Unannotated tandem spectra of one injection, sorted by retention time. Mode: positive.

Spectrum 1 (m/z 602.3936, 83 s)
<pre>
544.342/1000
184.074/112
602.388/65
526.334/61
104.109/60
542.316/47
483.258/34
</pre>

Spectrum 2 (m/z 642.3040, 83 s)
<pre>
642.311/1000
582.276/259
256.301/169
343.192/116
477.159/78
104.112/65
479.201/65
240.143/62
477.178/55
538.214/52
</pre>

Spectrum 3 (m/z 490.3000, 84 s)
<pre>
88.114/1000
88.077/528
</pre>

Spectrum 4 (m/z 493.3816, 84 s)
<pre>
493.376/1000
413.329/310
475.381/272
256.293/236
425.220/205
476.301/172
439.351/171
420.234/164
364.177/151
343.254/118
</pre>

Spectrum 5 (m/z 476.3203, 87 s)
<pre>
476.318/1000
74.099/382
459.276/205
100.113/51
</pre>

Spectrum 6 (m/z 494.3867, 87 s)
<pre>
184.072/1000
494.381/372
104.106/182
256.305/172
477.319/156
476.309/156
476.376/156
434.384/149
86.099/133
100.110/116
</pre>

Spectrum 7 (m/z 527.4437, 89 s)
<pre>
527.439/1000
386.283/304
59.061/236
104.105/195
497.791/131
328.207/80
313.267/78
100.118/74
162.947/56
319.184/53
</pre>

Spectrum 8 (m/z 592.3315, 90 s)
<pre>
592.336/1000
533.263/371
534.299/239
518.323/140
557.446/64
475.220/46
104.106/45
532.326/41
279.243/32
489.140/31
</pre>

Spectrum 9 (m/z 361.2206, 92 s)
<pre>
185.080/1000
129.018/963
240.988/661
361.221/660
259.153/613
111.008/211
139.001/211
164.078/136
344.153/117
259.172/117
</pre>

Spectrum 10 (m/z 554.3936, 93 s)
<pre>
496.340/1000
184.073/145
554.393/122
478.329/71
</pre>

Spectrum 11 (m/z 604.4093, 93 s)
<pre>
546.355/1000
604.407/188
184.073/105
528.348/54
</pre>

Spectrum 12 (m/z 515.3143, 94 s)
<pre>
515.312/1000
478.336/176
104.108/104
485.776/103
475.213/54
431.188/51
419.187/35
162.949/32
496.334/30
184.076/28
</pre>

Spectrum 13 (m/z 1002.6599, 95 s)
<pre>
1002.655/1000
991.673/147
496.339/55
518.324/39
534.294/31
754.997/11
510.364/11
478.330/9
104.109/8
992.673/6
</pre>

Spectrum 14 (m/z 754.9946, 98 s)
<pre>
518.320/1000
496.340/855
754.990/508
459.247/220
184.074/112
478.330/90
104.109/42
</pre>

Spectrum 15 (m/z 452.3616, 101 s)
<pre>
389.342/1000
417.338/767
279.233/481
399.325/429
435.354/362
239.150/135
100.113/92
353.204/79
291.238/75
434.335/68
</pre>

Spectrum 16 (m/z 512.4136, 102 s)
<pre>
512.416/1000
495.396/664
184.073/395
185.077/200
186.078/175
327.203/158
477.396/144
459.383/118
441.377/82
133.086/61
</pre>

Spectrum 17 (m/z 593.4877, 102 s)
<pre>
593.488/1000
558.460/906
280.236/295
557.458/285
279.232/278
575.471/226
533.350/162
575.450/129
277.217/105
576.480/99
</pre>

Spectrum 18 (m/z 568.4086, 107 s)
<pre>
510.355/1000
184.074/365
568.404/174
509.266/50
100.113/36
492.344/30
</pre>

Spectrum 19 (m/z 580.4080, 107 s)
<pre>
522.357/1000
580.408/174
184.074/124
504.344/64
</pre>

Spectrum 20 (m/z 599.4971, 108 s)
<pre>
319.196/1000
599.498/114
</pre>

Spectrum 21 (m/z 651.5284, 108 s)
<pre>
651.529/1000
59.063/157
184.072/78
472.366/49
591.260/30
349.218/29
591.320/27
591.461/23
471.371/20
325.216/20
</pre>

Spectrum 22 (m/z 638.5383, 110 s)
<pre>
638.533/1000
184.073/728
100.113/82
575.462/76
580.356/67
557.455/62
620.434/46
578.316/46
496.343/38
510.356/38
</pre>

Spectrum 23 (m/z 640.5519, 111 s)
<pre>
640.550/1000
100.114/192
577.482/56
580.400/44
281.247/23
541.444/19
317.269/17
184.072/16
580.323/15
559.474/10
</pre>

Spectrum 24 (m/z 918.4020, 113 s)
<pre>
918.395/1000
638.158/809
510.353/254
594.165/117
656.188/62
521.131/59
594.184/55
532.340/44
</pre>

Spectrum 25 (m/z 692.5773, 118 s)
<pre>
692.582/1000
100.114/146
632.316/82
284.331/80
184.072/46
630.296/41
634.408/39
633.313/34
510.361/30
630.320/28
</pre>

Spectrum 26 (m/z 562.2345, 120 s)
<pre>
562.237/1000
100.114/536
532.330/40
104.108/18
</pre>

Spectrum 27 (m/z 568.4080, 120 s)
<pre>
510.355/1000
568.408/151
184.074/116
492.345/65
</pre>

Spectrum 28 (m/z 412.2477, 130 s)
<pre>
412.248/1000
100.113/730
311.174/270
310.164/120
83.087/104
351.199/58
352.220/56
377.348/53
371.222/50
309.150/33
</pre>

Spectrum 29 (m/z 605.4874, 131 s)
<pre>
547.354/1000
485.299/326
488.279/200
542.331/185
569.413/179
587.431/178
545.313/153
184.074/135
59.063/128
506.346/126
</pre>

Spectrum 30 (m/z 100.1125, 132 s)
<pre>
55.058/1000
83.088/713
100.115/640
53.043/36
</pre>

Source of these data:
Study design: Plasma untargeted metabolomics and lipidomics of scleroderma patients at low or high risk of pulmonary arterial hypertension (PAH) compared with healthy controls. High-risk patients underwent catheterization and were classed as normal, borderline or PAH. Blood was drawn at rest and at peak exercise.
Sample: method: reversed-phase LC-MS, positive mode, QTOF; run type: pooled QC
Project: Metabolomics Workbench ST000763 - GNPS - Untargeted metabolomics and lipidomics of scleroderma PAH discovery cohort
